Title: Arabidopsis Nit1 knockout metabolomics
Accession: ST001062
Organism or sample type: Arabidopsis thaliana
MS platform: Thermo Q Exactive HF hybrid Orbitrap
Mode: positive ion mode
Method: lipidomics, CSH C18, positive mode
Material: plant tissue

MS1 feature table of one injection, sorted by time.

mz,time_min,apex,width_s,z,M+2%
717.527,4.89,6.1e5,4,-,-
605.517,4.89,6.1e5,2,-,-
818.569,4.89,5.6e5,2,1,-
790.560,4.89,4.9e5,2,-,-
863.566,4.89,3.8e6,3,1,-
967.578,4.89,5.9e5,3,1,-
171.149,4.89,5.4e5,8,-,-
786.574,4.91,2.7e6,3,1,14
214.102,4.91,1.1e6,2,-,-
901.549,4.91,1.0e6,3,-,-
765.619,4.91,7.1e5,4,-,-
794.592,4.92,5.3e6,2,1,-
404.778,4.92,2.9e6,4,2,-
784.548,4.92,1.2e6,4,1,-
216.095,4.92,7.5e5,11,-,-
219.048,4.92,6.1e5,13,-,-
817.654,4.92,5.6e5,7,-,-
813.550,4.92,5.1e5,2,-,-
199.189,4.92,1.9e6,18,-,-
728.525,4.93,1.8e6,3,1,-
903.564,4.93,1.8e6,3,1,23
863.512,4.93,1.2e6,1,-,-
144.377,4.93,1.0e6,3,-,-
191.637,4.93,8.7e5,3,-,-
836.637,4.93,7.7e5,2,1,-
629.515,4.93,7.0e5,2,-,-
191.642,4.93,5.4e5,2,-,-
808.550,4.94,3.1e6,4,1,16
572.526,4.94,1.0e6,2,-,-
972.664,4.94,9.6e5,2,1,-
740.521,4.94,6.4e5,2,-,-
144.381,4.94,5.8e5,2,-,-
563.504,4.94,1.8e6,2,-,-
832.546,4.94,9.8e5,2,-,-
125.000,4.95,9.5e5,4,-,-
758.965,4.96,2.2e6,3,1,-
184.074,4.96,3.3e6,5,-,-
760.657,4.96,2.5e6,4,-,-
733.799,4.96,2.0e6,3,-,-
769.961,4.97,1.1e6,3,-,-
